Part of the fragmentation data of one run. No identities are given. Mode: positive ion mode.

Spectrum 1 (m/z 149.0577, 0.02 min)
- 95.0821 <6>
- 105.0321 <38>
- 105.0733 <7>
- 106.0363 <7>
- 128.0241 <8>
- 128.9458 <6>
- 130.9652 <13>
- 131.9993 <9>
- 140.0359 <10>
- 149.0592 <100>

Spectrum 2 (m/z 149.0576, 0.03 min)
- 105.0321 <22>
- 132.0002 <7>
- 149.0585 <100>

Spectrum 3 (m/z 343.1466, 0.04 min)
- 105.0320 <34>
- 106.0333 <3>
- 119.0018 <3>
- 163.0741 <100>
- 164.0777 <12>
- 165.0849 <4>
- 286.0554 <3>
- 291.1045 <4>
- 327.0666 <4>
- 343.1446 <3>

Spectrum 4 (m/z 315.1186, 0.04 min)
- 105.0324 <31>
- 149.0586 <100>
- 149.1286 <6>
- 150.0649 <15>
- 177.0918 <11>
- 197.1945 <6>
- 244.0523 <7>
- 269.0687 <6>
- 270.1035 <5>
- 271.0257 <6>
- 279.1804 <5>
- 281.1871 <5>
- 291.0678 <4>
- 295.0493 <6>

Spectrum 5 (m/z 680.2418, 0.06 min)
- 243.0969 <4>
- 267.0574 <4>
- 289.0022 <4>
- 296.9857 <4>
- 337.1024 <80>
- 338.1075 <18>
- 363.9993 <4>
- 365.1351 <100>
- 366.1378 <20>
- 372.0852 <5>
- 514.4767 <5>

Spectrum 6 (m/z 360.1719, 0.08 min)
- 105.0332 <32>
- 163.0746 <100>
- 164.0764 <15>
- 343.1497 <5>
- 344.1605 <3>

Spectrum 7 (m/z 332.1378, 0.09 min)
- 105.0327 <10>
- 149.0589 <100>
- 150.0616 <11>
- 151.0658 <3>
- 195.0256 <4>
- 237.1262 <3>
- 245.0813 <3>
- 313.9651 <3>
- 315.1204 <11>

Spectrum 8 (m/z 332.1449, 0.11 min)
- 105.0332 <26>
- 106.0373 <3>
- 149.0585 <100>
- 150.0620 <12>
- 151.0625 <4>
- 177.0943 <3>
- 246.8399 <4>
- 282.8496 <3>
- 289.9623 <3>
- 291.8172 <4>
- 295.1891 <4>
- 297.2045 <3>
- 315.1218 <12>
- 315.8879 <4>
- 321.1963 <4>

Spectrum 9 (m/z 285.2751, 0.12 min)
- 97.0620 <7>
- 105.0308 <8>
- 107.0450 <8>
- 110.1026 <7>
- 112.0450 <12>
- 112.0807 <7>
- 139.1105 <12>
- 143.1064 <11>
- 151.1408 <7>
- 163.0728 <7>
- 171.1368 <7>
- 179.0072 <7>
- 205.2005 <7>
- 209.2011 <7>
- 217.0695 <8>
- 226.1104 <7>
- 243.0750 <7>
- 243.2331 <7>
- 244.9072 <7>
- 250.0804 <8>
- 252.0935 <8>
- 261.0964 <7>
- 266.2539 <8>
- 268.1076 <8>
- 283.1074 <7>
- 283.1463 <12>
- 283.1743 <7>
- 285.2773 <100>

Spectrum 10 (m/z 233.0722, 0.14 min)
- 105.0346 <100>
- 147.0817 <37>
- 159.0635 <37>
- 189.9697 <46>
- 190.9602 <62>
- 193.0899 <50>
- 197.0134 <35>
- 206.0271 <44>
- 209.0634 <54>
- 213.9205 <42>
- 215.0180 <42>
- 217.9551 <38>
- 218.0725 <52>
- 219.0660 <58>
- 220.9563 <38>
- 221.0686 <48>
- 222.0748 <54>
- 224.0434 <63>
- 231.0677 <50>

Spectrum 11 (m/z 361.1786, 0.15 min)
- 102.9464 <5>
- 105.0326 <38>
- 106.0356 <7>
- 147.9655 <4>
- 162.8266 <5>
- 163.0739 <100>
- 164.0774 <33>
- 165.0795 <4>
- 221.1277 <5>
- 260.0117 <4>
- 301.1386 <4>
- 317.0661 <4>
- 323.0700 <4>
- 334.0285 <4>
- 345.8755 <4>
- 346.2010 <4>
- 359.0207 <4>

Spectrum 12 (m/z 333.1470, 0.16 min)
- 105.0319 <22>
- 106.0375 <4>
- 139.0683 <3>
- 149.0588 <100>
- 150.0612 <24>
- 151.0674 <3>
- 224.9071 <3>
- 230.9944 <4>
- 250.9331 <3>
- 304.9144 <3>
- 309.9515 <3>
- 315.1238 <5>

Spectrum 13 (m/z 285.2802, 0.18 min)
- 109.1097 <8>
- 123.1207 <7>
- 128.0466 <7>
- 163.0753 <7>
- 163.1437 <8>
- 165.0666 <7>
- 178.9991 <7>
- 187.1712 <8>
- 187.2256 <7>
- 195.1756 <7>
- 215.0180 <10>
- 215.2162 <8>
- 216.0161 <8>
- 223.2494 <7>
- 227.0769 <8>
- 227.1938 <7>
- 229.2240 <7>
- 235.0733 <7>
- 238.2266 <7>
- 249.1442 <7>
- 251.1315 <8>
- 261.9707 <8>
- 265.0334 <8>
- 265.2468 <10>
- 269.1432 <8>
- 283.1493 <8>
- 283.1909 <11>
- 285.2780 <100>

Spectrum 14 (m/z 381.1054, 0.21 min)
- 193.0318 <4>
- 197.9827 <4>
- 200.0413 <3>
- 201.0774 <4>
- 202.0629 <4>
- 203.0530 <55>
- 208.9711 <4>
- 224.9996 <3>
- 243.0068 <4>
- 245.9662 <4>
- 267.0733 <4>
- 272.0643 <4>
- 275.0566 <4>
- 277.0154 <4>
- 289.1067 <4>
- 291.0774 <4>
- 292.0517 <4>
- 305.0221 <7>
- 312.0413 <4>
- 313.2035 <5>
- 333.2490 <5>
- 335.0296 <6>
- 341.2065 <4>
- 345.9937 <4>
- 353.0422 <5>
- 360.2610 <5>
- 362.8884 <4>
- 381.1073 <100>

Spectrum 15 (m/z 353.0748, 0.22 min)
- 144.9806 <35>
- 148.0163 <23>
- 167.0239 <24>
- 170.9931 <34>
- 194.0136 <27>
- 198.9798 <23>
- 205.0095 <34>
- 205.0522 <29>
- 215.9812 <23>
- 218.9504 <26>
- 219.0223 <39>
- 219.9967 <30>
- 220.9768 <23>
- 221.0064 <29>
- 222.0243 <23>
- 229.0014 <30>
- 235.0643 <28>
- 249.0377 <30>
- 264.0731 <100>
- 265.0238 <35>
- 265.0783 <27>
- 267.0701 <33>
- 268.8796 <30>
- 272.0636 <43>
- 281.0744 <31>
- 288.0327 <32>
- 335.0297 <29>
- 351.1622 <41>

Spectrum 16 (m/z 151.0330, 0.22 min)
- 92.0000 <7>
- 98.9752 <10>
- 109.0246 <7>
- 110.0073 <100>
- 110.9744 <8>
- 111.0079 <23>
- 112.0050 <7>
- 116.9846 <9>
- 117.0386 <7>
- 119.0178 <12>
- 123.0389 <9>
- 127.9544 <7>
- 128.0197 <92>
- 128.9797 <7>
- 129.0182 <16>
- 129.0429 <8>
- 130.0162 <15>
- 132.0390 <13>
- 132.0641 <7>
- 132.9991 <10>
- 137.0291 <65>
- 138.0406 <7>
- 141.0498 <7>
- 142.0476 <7>
- 143.0160 <7>
- 146.0282 <25>
- 147.0321 <8>
- 149.0576 <13>

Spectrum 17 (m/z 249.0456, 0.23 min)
- 94.9968 <8>
- 116.0106 <4>
- 129.0030 <10>
- 131.0002 <8>
- 141.0022 <5>
- 143.0180 <9>
- 144.0163 <3>
- 147.0122 <12>
- 149.0242 <4>
- 155.0177 <8>
- 159.0171 <10>
- 161.0272 <11>
- 173.0304 <8>
- 177.0235 <4>
- 179.0178 <3>
- 182.9091 <4>
- 189.0227 <35>
- 190.0248 <13>
- 191.0202 <6>
- 201.0182 <4>
- 207.0327 <13>
- 209.0288 <4>
- 211.0831 <4>
- 227.9887 <3>
- 231.0319 <4>
- 232.9233 <4>
- 239.1512 <5>
- 249.0445 <100>

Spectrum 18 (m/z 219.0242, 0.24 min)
- 98.9744 <7>
- 110.9731 <6>
- 116.0535 <3>
- 117.0193 <3>
- 119.0128 <3>
- 128.9870 <5>
- 131.0163 <3>
- 146.0180 <3>
- 155.0300 <3>
- 161.0264 <3>
- 164.0299 <5>
- 166.0132 <3>
- 170.0204 <3>
- 174.9737 <3>
- 177.0496 <3>
- 181.0158 <3>
- 182.0304 <4>
- 182.0713 <3>
- 185.0450 <3>
- 191.0399 <12>
- 192.0423 <3>
- 195.0175 <3>
- 200.0428 <47>
- 200.1089 <3>
- 201.0612 <3>
- 209.0498 <14>
- 210.1397 <3>
- 219.0256 <100>

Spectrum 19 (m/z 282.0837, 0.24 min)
- 98.9754 <4>
- 143.0174 <8>
- 145.0122 <3>
- 155.0182 <6>
- 156.0218 <3>
- 161.0278 <7>
- 167.0177 <6>
- 173.0290 <4>
- 183.0485 <25>
- 184.0496 <6>
- 185.0287 <7>
- 191.0354 <4>
- 192.0545 <100>
- 193.0551 <16>
- 200.0425 <13>
- 201.0546 <6>
- 203.0400 <4>
- 209.0525 <5>
- 221.0505 <3>
- 264.0748 <3>
- 265.0222 <10>
- 273.0809 <9>
- 274.0835 <4>
- 282.0845 <8>

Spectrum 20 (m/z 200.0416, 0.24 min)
- 97.0278 <3>
- 98.0320 <4>
- 98.9732 <13>
- 110.9767 <6>
- 111.0141 <4>
- 119.0238 <3>
- 127.0425 <5>
- 128.9893 <3>
- 129.0317 <3>
- 138.0265 <4>
- 139.0145 <3>
- 143.0280 <4>
- 145.0489 <11>
- 155.0300 <6>
- 161.0266 <7>
- 162.0411 <4>
- 163.0600 <8>
- 164.0321 <6>
- 170.0334 <6>
- 177.0019 <4>
- 179.0046 <4>
- 180.0837 <8>
- 182.0396 <6>
- 182.1410 <3>
- 183.0487 <4>
- 191.0390 <27>
- 198.0946 <7>
- 200.0426 <100>

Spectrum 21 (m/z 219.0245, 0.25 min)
- 98.9735 <2>
- 99.0622 <1>
- 100.8571 <1>
- 110.9753 <2>
- 124.9885 <1>
- 128.0128 <1>
- 128.9864 <1>
- 131.0016 <1>
- 143.1515 <1>
- 155.0238 <3>
- 160.0603 <1>
- 177.0070 <1>
- 177.0705 <1>
- 185.0313 <1>
- 188.9680 <2>
- 189.0472 <1>
- 191.0372 <3>
- 192.0511 <1>
- 199.9990 <1>
- 200.0425 <16>
- 201.0029 <1>
- 201.0434 <2>
- 201.1337 <1>
- 203.0526 <3>
- 209.0517 <3>
- 210.0473 <2>
- 212.0749 <1>
- 219.0256 <100>

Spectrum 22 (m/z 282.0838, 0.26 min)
- 98.9751 <4>
- 114.0217 <8>
- 127.0392 <5>
- 143.0180 <7>
- 145.0483 <4>
- 155.0168 <9>
- 158.9973 <4>
- 161.0274 <4>
- 163.0581 <6>
- 167.0155 <4>
- 173.0284 <5>
- 174.0426 <6>
- 183.0493 <17>
- 185.0291 <5>
- 191.0380 <8>
- 192.0541 <100>
- 193.0546 <14>
- 194.0694 <3>
- 200.0432 <10>
- 201.0609 <8>
- 203.0387 <9>
- 209.0486 <5>
- 245.0527 <5>
- 263.0612 <5>
- 265.0176 <8>
- 266.0203 <4>
- 273.0785 <10>
- 282.0824 <16>

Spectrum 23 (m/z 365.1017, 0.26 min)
- 125.0163 <1>
- 143.0146 <2>
- 144.0306 <1>
- 145.0474 <2>
- 163.0421 <1>
- 182.0282 <1>
- 183.0499 <1>
- 184.0536 <1>
- 185.0366 <1>
- 192.0514 <2>
- 193.0550 <1>
- 200.0421 <2>
- 203.0486 <6>
- 205.0578 <1>
- 257.0386 <1>
- 263.0580 <1>
- 264.0777 <2>
- 266.0475 <1>
- 273.0797 <12>
- 274.0893 <2>
- 275.0656 <3>
- 281.0773 <1>
- 290.0753 <2>
- 294.1415 <1>
- 298.0586 <1>
- 363.0614 <1>
- 363.1889 <1>
- 365.1051 <100>

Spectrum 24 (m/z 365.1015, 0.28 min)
- 107.0367 <2>
- 109.0245 <1>
- 119.0148 <1>
- 123.0324 <2>
- 139.0401 <2>
- 143.0161 <3>
- 145.0487 <2>
- 155.0211 <5>
- 159.0357 <2>
- 167.0495 <2>
- 176.0481 <1>
- 183.0996 <2>
- 184.0373 <2>
- 185.0438 <2>
- 191.0424 <1>
- 192.0518 <3>
- 193.0549 <3>
- 200.0415 <5>
- 203.0489 <9>
- 204.0544 <2>
- 219.0275 <3>
- 221.0476 <2>
- 273.0807 <11>
- 274.0817 <4>
- 276.0762 <2>
- 277.0814 <2>
- 290.0733 <6>
- 365.1064 <100>

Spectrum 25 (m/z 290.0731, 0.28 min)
- 98.9738 <10>
- 110.9763 <8>
- 111.0202 <4>
- 119.0136 <7>
- 123.0170 <5>
- 125.0163 <4>
- 127.0376 <11>
- 131.0129 <5>
- 136.0231 <5>
- 136.0694 <4>
- 140.9832 <10>
- 147.0285 <4>
- 163.0548 <6>
- 170.9952 <13>
- 179.0389 <4>
- 191.0411 <19>
- 200.0432 <100>
- 201.0059 <16>
- 201.0508 <20>
- 202.0408 <14>
- 209.0503 <19>
- 219.0174 <5>
- 237.0235 <6>
- 239.0390 <5>
- 249.0392 <8>
- 261.0287 <6>
- 281.0720 <11>
- 290.0746 <44>

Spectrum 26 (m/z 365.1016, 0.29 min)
- 156.0538 <2>
- 183.0497 <2>
- 184.0537 <2>
- 185.0384 <3>
- 192.0536 <2>
- 193.0569 <1>
- 200.0451 <5>
- 201.0464 <2>
- 203.0526 <4>
- 204.0202 <1>
- 205.0836 <1>
- 221.0665 <2>
- 255.0664 <3>
- 263.0584 <2>
- 264.0803 <2>
- 272.0620 <3>
- 273.0801 <7>
- 274.0808 <3>
- 275.0996 <1>
- 280.0915 <1>
- 281.0672 <3>
- 282.0846 <1>
- 290.0722 <1>
- 291.0877 <2>
- 294.0633 <3>
- 296.0645 <2>
- 363.1044 <2>
- 365.1062 <100>

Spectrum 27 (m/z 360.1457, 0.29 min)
- 97.0271 <6>
- 101.0209 <10>
- 105.0331 <28>
- 121.1303 <8>
- 127.0370 <18>
- 138.0573 <7>
- 145.0486 <38>
- 146.0497 <9>
- 162.0765 <6>
- 163.0735 <100>
- 164.0777 <20>
- 170.9913 <6>
- 180.0883 <19>
- 181.0998 <8>
- 183.0517 <6>
- 192.0635 <6>
- 198.1006 <8>
- 200.0611 <6>
- 259.0821 <13>
- 272.0617 <16>
- 273.0781 <31>
- 281.0712 <7>
- 289.0931 <8>
- 309.1088 <7>
- 325.1141 <19>
- 344.1594 <6>
- 358.1563 <6>
- 360.1440 <10>

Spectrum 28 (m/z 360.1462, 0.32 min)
- 105.0327 <48>
- 106.0378 <5>
- 127.0381 <20>
- 128.0398 <4>
- 129.0428 <4>
- 136.0718 <4>
- 140.0217 <4>
- 145.0483 <33>
- 147.0382 <4>
- 159.0658 <4>
- 163.0733 <100>
- 164.0771 <9>
- 180.0847 <9>
- 203.0613 <4>
- 259.0807 <7>
- 264.0762 <4>
- 270.0740 <4>
- 272.0631 <7>
- 273.0762 <8>
- 281.0654 <7>
- 289.0933 <10>
- 296.0522 <4>
- 307.1044 <4>
- 325.1099 <20>
- 345.0031 <4>
- 349.1701 <4>
- 358.1506 <5>
- 360.1493 <4>

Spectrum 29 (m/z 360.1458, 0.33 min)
- 101.0247 <3>
- 105.0330 <40>
- 106.0362 <3>
- 115.0354 <5>
- 123.0467 <4>
- 127.0382 <10>
- 136.0705 <5>
- 145.0467 <21>
- 146.0249 <4>
- 146.0498 <6>
- 147.0405 <7>
- 163.0733 <100>
- 164.0775 <11>
- 165.0531 <4>
- 180.0863 <4>
- 182.0792 <7>
- 192.0466 <3>
- 198.0970 <9>
- 271.0843 <5>
- 273.0759 <3>
- 277.0921 <5>
- 289.0984 <7>
- 325.1105 <13>
- 326.1093 <6>
- 343.1535 <4>
- 344.1503 <4>
- 358.1314 <5>
- 360.1449 <5>

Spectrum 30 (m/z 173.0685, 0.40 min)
- 103.0514 <4>
- 109.0392 <3>
- 118.0430 <4>
- 125.0364 <4>
- 126.0500 <4>
- 128.0501 <4>
- 129.0535 <8>
- 130.0642 <23>
- 131.0612 <4>
- 132.0459 <4>
- 132.0642 <4>
- 134.9102 <4>
- 137.0570 <4>
- 139.0004 <4>
- 147.0565 <4>
- 152.0661 <4>
- 153.0853 <4>
- 155.0605 <17>
- 155.1046 <6>
- 156.0457 <5>
- 158.0548 <4>
- 160.0496 <4>
- 165.0105 <4>
- 170.0022 <3>
- 170.0437 <4>
- 171.0629 <6>
- 171.1009 <3>
- 173.0699 <100>

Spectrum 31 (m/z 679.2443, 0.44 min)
- 109.0619 <5>
- 164.0770 <6>
- 185.0692 <6>
- 194.8813 <6>
- 203.9405 <5>
- 204.0853 <5>
- 231.9926 <5>
- 253.0476 <5>
- 264.7972 <7>
- 272.0707 <6>
- 297.0332 <5>
- 318.9342 <7>
- 324.0174 <5>
- 337.1048 <57>
- 338.1071 <18>
- 340.8943 <5>
- 346.0638 <5>
- 365.1354 <100>
- 366.1347 <17>
- 366.2021 <5>
- 367.1446 <7>
- 448.0207 <5>
- 475.1326 <5>
- 490.9015 <5>
- 498.5561 <5>
- 527.1024 <5>
- 537.1508 <5>
- 555.5621 <6>

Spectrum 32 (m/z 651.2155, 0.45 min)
- 163.0980 <7>
- 227.0949 <8>
- 237.0742 <6>
- 251.0023 <6>
- 266.8978 <6>
- 296.0335 <6>
- 303.0529 <6>
- 316.1284 <8>
- 318.9626 <8>
- 332.9426 <6>
- 337.1024 <100>
- 338.1086 <36>
- 339.1096 <11>
- 373.9469 <6>
- 424.1380 <8>
- 467.0804 <6>
- 470.0585 <6>
- 477.0413 <8>
- 482.0961 <6>
- 542.1479 <7>

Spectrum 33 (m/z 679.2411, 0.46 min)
- 106.0354 <5>
- 208.9597 <6>
- 225.0534 <6>
- 238.0519 <5>
- 243.1074 <6>
- 311.9993 <6>
- 321.0790 <6>
- 325.0993 <6>
- 336.1903 <5>
- 337.0526 <7>
- 337.1034 <68>
- 338.1064 <11>
- 340.2341 <6>
- 344.1537 <5>
- 361.1900 <7>
- 365.1338 <100>
- 366.1351 <13>
- 367.1425 <4>
- 399.1254 <7>
- 454.8346 <6>
- 514.9995 <6>
- 650.3295 <6>

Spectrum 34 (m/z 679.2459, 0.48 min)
- 179.0577 <6>
- 190.0464 <5>
- 197.0048 <7>
- 233.0811 <6>
- 285.9546 <6>
- 335.2249 <5>
- 337.1019 <54>
- 337.1569 <7>
- 338.1087 <16>
- 357.9026 <6>
- 365.1349 <100>
- 365.8430 <5>
- 366.1417 <36>
- 367.1365 <5>
- 438.9523 <7>
- 491.0559 <5>
- 535.0335 <6>
- 537.0727 <5>
- 542.9957 <6>
- 548.9512 <5>
- 571.1246 <5>

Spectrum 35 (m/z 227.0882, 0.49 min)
- 105.0331 <14>
- 106.0343 <6>
- 109.0977 <10>
- 121.0629 <7>
- 123.0425 <10>
- 127.1124 <6>
- 134.0352 <13>
- 139.0361 <11>
- 139.1152 <6>
- 149.0590 <44>
- 167.0697 <100>
- 168.0718 <18>
- 176.0535 <7>
- 177.0544 <61>
- 178.0585 <7>
- 180.0781 <9>
- 180.9836 <6>
- 183.0436 <6>
- 186.9592 <7>
- 191.0710 <8>
- 191.1525 <6>
- 205.0721 <8>
- 209.0808 <64>
- 209.1536 <14>
- 210.0798 <6>
- 211.0974 <22>
- 225.1449 <7>
- 227.0896 <82>

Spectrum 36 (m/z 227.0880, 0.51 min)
- 99.0433 <7>
- 105.0319 <11>
- 107.0454 <6>
- 107.0882 <9>
- 122.0379 <6>
- 123.0421 <9>
- 131.0472 <9>
- 135.0407 <9>
- 148.0526 <6>
- 149.0589 <36>
- 155.0001 <9>
- 155.0712 <10>
- 163.0779 <6>
- 163.9384 <7>
- 167.0693 <100>
- 168.0748 <9>
- 177.0541 <41>
- 178.0549 <8>
- 180.0747 <6>
- 186.9528 <13>
- 195.0622 <9>
- 209.0798 <59>
- 209.1523 <8>
- 210.0800 <8>
- 210.8926 <6>
- 211.0932 <15>
- 225.0676 <9>
- 227.0904 <42>

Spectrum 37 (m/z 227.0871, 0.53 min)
- 105.0319 <12>
- 122.0337 <7>
- 123.0415 <7>
- 124.0485 <7>
- 127.0753 <8>
- 133.1012 <7>
- 139.0375 <7>
- 149.0577 <45>
- 151.0458 <7>
- 155.0677 <12>
- 165.0539 <12>
- 167.0692 <100>
- 167.1436 <7>
- 168.0730 <7>
- 177.0531 <39>
- 184.9719 <7>
- 186.9510 <9>
- 191.1448 <8>
- 197.0159 <8>
- 197.0839 <12>
- 209.0401 <10>
- 209.0787 <48>
- 209.1541 <8>
- 210.0846 <9>
- 211.0919 <33>
- 225.0677 <8>
- 225.1428 <10>
- 227.0900 <91>

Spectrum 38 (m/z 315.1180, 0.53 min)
- 105.0329 <24>
- 109.1014 <5>
- 123.0039 <6>
- 123.0480 <7>
- 142.0026 <5>
- 149.0590 <100>
- 149.0921 <7>
- 150.0628 <16>
- 151.0650 <6>
- 173.0094 <6>
- 177.0874 <6>
- 181.0452 <5>
- 194.0524 <6>
- 197.0411 <6>
- 199.0937 <9>
- 229.0737 <5>
- 254.9996 <5>
- 256.0007 <6>
- 257.0483 <5>
- 257.0929 <5>
- 259.9443 <5>
- 261.0193 <6>
- 263.2403 <5>
- 269.9532 <5>
- 270.1983 <6>
- 275.0633 <6>
- 279.0476 <5>
- 313.1345 <6>

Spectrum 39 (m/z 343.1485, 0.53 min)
- 98.9771 <4>
- 105.0330 <40>
- 106.0353 <5>
- 109.0267 <3>
- 123.0414 <4>
- 143.9854 <3>
- 154.1226 <3>
- 163.0742 <100>
- 164.0775 <27>
- 165.0837 <3>
- 168.9643 <3>
- 211.0658 <4>
- 221.1217 <3>
- 227.0823 <4>
- 233.0781 <4>
- 251.9925 <3>
- 260.0629 <4>
- 267.1513 <3>
- 269.9696 <3>
- 293.0753 <3>
- 298.1309 <4>
- 307.1195 <4>
- 323.0190 <3>
- 340.1093 <3>
- 341.0229 <4>

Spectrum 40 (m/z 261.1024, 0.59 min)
- 103.0531 <47>
- 105.0344 <65>
- 108.9944 <68>
- 113.9872 <58>
- 123.0404 <70>
- 123.0787 <53>
- 144.9290 <53>
- 150.1377 <53>
- 156.0983 <47>
- 158.0518 <47>
- 185.0663 <63>
- 190.9819 <47>
- 194.9450 <65>
- 200.0242 <53>
- 207.1401 <100>
- 224.0579 <47>
- 227.1480 <37>
- 236.0496 <50>
- 257.0289 <75>
- 259.0894 <35>

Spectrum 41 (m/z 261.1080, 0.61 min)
- 124.9896 <5>
- 137.1290 <4>
- 143.1048 <3>
- 151.0551 <5>
- 157.0811 <4>
- 198.0273 <5>
- 199.0891 <6>
- 201.1142 <5>
- 203.0414 <5>
- 209.1521 <4>
- 223.1246 <5>
- 227.1644 <13>
- 232.1167 <5>
- 240.0774 <5>
- 243.0066 <4>
- 243.0965 <5>
- 243.1570 <5>
- 261.1093 <100>

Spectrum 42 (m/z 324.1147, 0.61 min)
- 91.0526 <4>
- 111.1166 <4>
- 115.0830 <4>
- 124.9963 <5>
- 129.1016 <5>
- 150.0636 <16>
- 164.0809 <4>
- 185.1124 <4>
- 187.0379 <5>
- 192.0761 <100>
- 193.0773 <15>
- 206.9611 <4>
- 209.9320 <4>
- 213.1823 <4>
- 224.0462 <4>
- 249.2572 <5>
- 265.0981 <4>
- 265.2470 <5>
- 266.1837 <5>
- 267.2649 <15>
- 268.2742 <4>
- 270.1360 <5>
- 282.0678 <5>
- 283.2661 <4>
- 285.2744 <22>
- 286.2756 <4>
- 309.2098 <4>
- 324.1190 <11>

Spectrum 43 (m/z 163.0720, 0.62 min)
- 102.0425 <6>
- 103.0552 <8>
- 105.0326 <48>
- 107.0387 <6>
- 117.0557 <5>
- 123.0457 <6>
- 123.0810 <6>
- 127.0746 <7>
- 140.9903 <6>
- 141.9622 <7>
- 144.0610 <8>
- 145.0440 <6>
- 161.1336 <7>
- 163.0746 <100>

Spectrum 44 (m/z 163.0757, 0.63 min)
- 103.0493 <5>
- 105.0316 <28>
- 105.0713 <7>
- 106.0415 <6>
- 117.0510 <5>
- 117.9817 <6>
- 120.0823 <6>
- 125.0587 <7>
- 125.9853 <7>
- 127.0363 <7>
- 127.0727 <5>
- 132.0619 <7>
- 140.0407 <7>
- 141.0589 <7>
- 144.0641 <6>
- 148.0768 <7>
- 161.1338 <7>
- 163.0742 <100>

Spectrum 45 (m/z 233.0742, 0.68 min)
- 111.0391 <7>
- 117.0040 <5>
- 123.0457 <5>
- 137.0405 <7>
- 139.0002 <6>
- 155.0667 <7>
- 157.9819 <5>
- 158.9558 <7>
- 160.9544 <7>
- 165.0895 <7>
- 172.9988 <6>
- 181.0691 <5>
- 183.1021 <12>
- 191.0259 <6>
- 192.9819 <9>
- 193.9165 <5>
- 193.9957 <5>
- 195.1005 <6>
- 197.0883 <6>
- 197.1162 <8>
- 198.1168 <7>
- 200.0495 <5>
- 201.1120 <7>
- 209.0701 <5>
- 215.1695 <6>
- 217.1132 <6>
- 231.0963 <9>
- 233.0772 <100>

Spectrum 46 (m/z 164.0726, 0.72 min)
- 105.0329 <100>
- 106.0328 <13>
- 115.0445 <11>
- 117.0546 <18>
- 119.0169 <12>
- 120.0801 <9>
- 122.0618 <12>
- 123.0544 <11>
- 127.0338 <11>
- 127.0771 <41>
- 128.0802 <11>
- 130.9992 <11>
- 132.0640 <16>
- 137.0824 <10>
- 139.9822 <17>
- 140.0522 <18>
- 145.0392 <10>
- 145.0834 <11>

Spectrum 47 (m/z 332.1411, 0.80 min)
- 97.0306 <6>
- 105.0327 <37>
- 106.0333 <4>
- 117.0902 <5>
- 137.0579 <20>
- 149.0593 <100>
- 150.0631 <17>
- 249.1694 <6>
- 315.3230 <5>
- 317.1190 <5>

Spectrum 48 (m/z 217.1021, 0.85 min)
- 97.0638 <6>
- 105.0295 <13>
- 141.0894 <7>
- 147.9726 <6>
- 151.1089 <7>
- 155.0469 <8>
- 155.1039 <6>
- 156.9615 <7>
- 161.0604 <8>
- 168.0737 <7>
- 170.0202 <7>
- 171.0301 <7>
- 173.0563 <7>
- 174.1277 <7>
- 181.0825 <7>
- 183.1003 <12>
- 185.0988 <7>
- 189.0526 <6>
- 194.9339 <6>
- 197.0660 <6>
- 198.1448 <6>
- 200.0777 <6>
- 201.0721 <4>
- 201.9974 <7>
- 202.1048 <8>
- 215.1083 <6>
- 217.1027 <100>

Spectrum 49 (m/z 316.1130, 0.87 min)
- 105.0319 <45>
- 106.0350 <5>
- 122.0399 <6>
- 123.0479 <6>
- 149.0587 <100>
- 150.0613 <20>
- 272.0805 <5>
- 283.1527 <4>
- 290.0639 <5>

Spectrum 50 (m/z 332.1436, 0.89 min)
- 105.0335 <44>
- 106.0324 <6>
- 149.0584 <100>
- 150.0608 <18>
- 151.0601 <6>
- 159.0333 <5>
- 173.0800 <7>
- 193.0400 <6>
- 211.9997 <5>
- 225.0711 <5>
- 233.0810 <6>
- 258.0692 <6>
- 260.0725 <5>
- 279.1870 <6>
- 288.1068 <6>
- 298.0964 <6>
- 307.9666 <5>
- 313.1062 <6>
- 314.1343 <5>
- 327.0594 <5>
- 330.2346 <5>

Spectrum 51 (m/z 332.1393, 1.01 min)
- 105.0332 <30>
- 106.0380 <5>
- 143.0326 <6>
- 149.0586 <100>
- 150.0612 <33>
- 157.0139 <4>
- 157.0811 <3>
- 169.0547 <4>
- 172.0822 <5>
- 199.1003 <5>
- 230.0134 <4>
- 237.9719 <4>
- 244.0274 <4>
- 253.0223 <4>
- 256.0833 <4>
- 257.0641 <5>
- 258.0404 <6>
- 259.0858 <5>
- 261.2536 <4>
- 270.0446 <5>
- 277.1841 <4>
- 299.0755 <4>
- 315.1187 <4>
- 316.1283 <4>

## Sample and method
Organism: Homo sapiens
Instrument: maXis
This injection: material: skin swab
Data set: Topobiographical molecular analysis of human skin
